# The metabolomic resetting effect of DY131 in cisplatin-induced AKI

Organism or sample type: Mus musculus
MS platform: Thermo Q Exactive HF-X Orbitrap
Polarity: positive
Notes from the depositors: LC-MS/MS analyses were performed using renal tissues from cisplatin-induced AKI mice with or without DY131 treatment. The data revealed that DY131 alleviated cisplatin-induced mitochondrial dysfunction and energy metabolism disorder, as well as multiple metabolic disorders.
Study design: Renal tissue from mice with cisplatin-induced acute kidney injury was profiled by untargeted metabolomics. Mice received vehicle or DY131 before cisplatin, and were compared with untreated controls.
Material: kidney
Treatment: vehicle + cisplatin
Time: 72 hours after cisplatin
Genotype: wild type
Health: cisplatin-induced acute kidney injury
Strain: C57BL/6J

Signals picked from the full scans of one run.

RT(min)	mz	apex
6.09	346.2	1.4e5
6.09	163.1	7.4e4
6.09	259.1	4.0e4
6.09	225.2	3.9e4
6.09	300.1	3.8e4
6.11	469.1	2.1e5
6.11	243.1	1.4e5
6.11	214.1	1.3e5
6.11	402.1	3.5e4
6.12	173.1	1.3e5
6.12	186.1	1.1e5
6.12	276.2	9.1e4
6.17	470.0	2.5e5
6.17	192.0	2.1e5
6.20	285.0	3.4e5
6.20	517.0	2.8e5
6.20	203.0	2.0e5
6.20	541.0	1.8e5
6.21	438.9	3.4e5
6.23	356.9	3.9e5
6.23	341.0	3.7e5
6.24	103.0	3.5e5
6.24	446.9	2.2e5
6.26	261.1	2.6e5
6.26	140.0	2.1e5
6.26	100.1	1.0e5
6.27	233.1	1.4e5
6.27	198.1	8.1e4
6.29	245.1	1.2e5
6.29	265.1	9.9e4
6.30	178.1	7.8e4
6.32	108.1	2.1e5
6.32	127.1	9.0e4
6.32	237.2	6.3e4
6.32	256.3	5.9e4
6.32	344.0	3.2e4
6.32	181.2	2.5e4
6.32	238.2	2.2e4
6.33	97.1	1.3e5
6.33	227.1	8.8e4
6.33	89.1	7.2e4
6.35	175.1	3.7e5
6.35	407.2	3.4e5
6.35	208.2	2.3e5
6.35	244.1	2.1e5
6.35	177.1	1.6e5
6.35	251.1	1.1e5
6.35	273.0	9.5e4
6.35	226.2	8.3e4
6.35	234.1	6.9e4
6.35	85.0	6.3e4
6.35	295.0	3.2e4
6.35	81.0	2.5e4
6.37	83.1	3.6e5
6.37	87.1	2.1e5
6.37	141.1	1.7e5
6.37	199.1	1.4e5
6.37	274.2	5.8e4
6.38	252.1	1.1e5
6.38	159.1	3.4e4
6.40	197.1	1.6e5
6.40	143.1	1.6e5
6.40	380.2	1.0e5
6.40	267.1	4.8e4
6.40	183.1	3.4e4
6.40	82.0	2.9e4
6.41	76.0	2.5e5
6.41	367.1	2.3e5
6.41	243.1	1.3e5
6.41	157.1	1.1e5
6.41	213.1	9.2e4
6.41	310.2	4.6e4
6.41	501.2	2.0e4
6.43	278.1	3.4e5
6.43	180.1	2.9e5
6.43	156.1	1.1e5
6.43	294.0	1.1e5
6.43	202.0	1.1e5
6.43	168.1	9.2e4
6.43	139.1	6.0e4
6.43	430.2	5.1e4
6.43	288.1	4.8e4
6.43	386.1	4.2e4
6.43	167.1	3.1e4
6.43	566.2	2.9e4
6.43	402.1	2.6e4
6.43	328.2	1.9e4
6.43	75.0	1.2e4
6.44	91.1	3.4e5
6.44	173.1	4.6e4
6.48	270.0	1.1e5
6.48	184.1	8.0e4
6.48	224.1	5.7e4
6.48	248.0	5.6e4
6.48	286.1	5.6e4
6.48	150.0	5.0e4
6.48	536.2	1.9e4
6.49	222.1	2.6e5
6.49	165.1	1.9e5
6.49	158.1	1.3e5
6.49	330.2	1.2e5
6.49	182.1	8.9e4
6.49	142.1	6.2e4
6.49	272.1	4.0e4
6.49	281.1	3.8e4
6.49	248.1	3.3e4
6.49	273.2	2.6e4
6.49	201.0	2.4e4
6.51	122.1	3.3e5
6.51	422.1	3.3e5
6.51	166.1	2.4e5
6.51	260.1	1.7e5
6.51	362.2	1.4e5
6.51	252.1	1.1e5
6.51	275.1	7.4e4
6.51	237.2	6.3e4
6.51	288.2	6.2e4
6.51	384.1	5.5e4
6.51	210.1	5.1e4
6.52	206.1	1.8e5
6.52	157.1	1.4e5
6.52	232.1	6.9e4
6.52	140.1	5.7e4
6.52	268.1	4.0e4
6.52	419.3	2.7e4
6.55	302.2	4.1e5
6.55	310.1	2.6e5
6.55	112.1	2.1e5
6.55	332.1	1.3e5
6.55	292.1	8.3e4
6.55	239.1	3.3e4
6.57	110.1	3.3e5
6.57	280.1	1.0e5
6.57	95.1	1.0e5
6.58	151.0	2.5e5
6.58	274.1	2.5e5
6.58	203.1	2.1e5
6.58	359.1	2.0e5
6.58	187.0	1.2e5
6.58	207.0	1.2e5
6.58	527.1	8.8e4
6.58	267.1	6.3e4
6.60	220.1	2.9e5
6.60	236.1	2.1e5
6.60	152.0	1.6e5
6.60	315.1	1.4e5
6.60	145.1	1.2e5
6.60	331.1	9.5e4
6.60	337.1	4.7e4
6.62	246.2	2.3e5
6.62	113.1	1.9e5
6.62	278.1	1.2e5
6.62	124.1	1.1e5
6.62	243.0	9.8e4
6.62	401.1	8.1e4
6.62	95.1	7.4e4
6.62	375.1	6.8e4
6.63	358.2	3.2e5
6.63	379.1	2.9e5
6.63	141.1	1.8e5
6.63	270.1	5.1e4
6.65	262.1	2.5e5
6.65	234.1	1.8e5
6.66	211.1	3.1e5
6.66	247.1	2.1e5
6.66	288.3	6.3e4
6.68	212.2	2.3e5
6.68	346.2	1.5e5
6.68	230.1	7.1e4
6.69	216.1	1.6e5
6.69	115.1	1.5e5
6.69	213.1	1.2e5
6.69	307.0	1.2e5
6.69	225.2	8.3e4
6.69	96.0	7.8e4
6.69	218.1	4.5e4
6.69	238.1	3.2e4
6.71	332.2	3.7e5
6.71	362.2	3.4e5
6.71	382.1	2.7e5
6.71	224.1	1.3e5
6.71	126.1	1.2e5
6.71	98.1	7.8e4
6.71	109.1	6.0e4
6.71	144.1	4.8e4
6.72	190.1	3.8e5
6.77	80.0	9.1e4
6.78	240.1	3.7e5
6.80	553.2	4.0e5
6.80	74.8	6.9e4
6.81	362.1	3.3e5
6.81	233.1	2.9e5
6.83	118.1	3.7e5
6.83	208.2	3.2e5
6.83	283.0	2.2e5
6.83	129.1	1.2e5
6.84	385.1	1.7e5
6.86	254.0	2.8e5
6.86	307.0	2.0e5
6.86	155.1	1.3e5
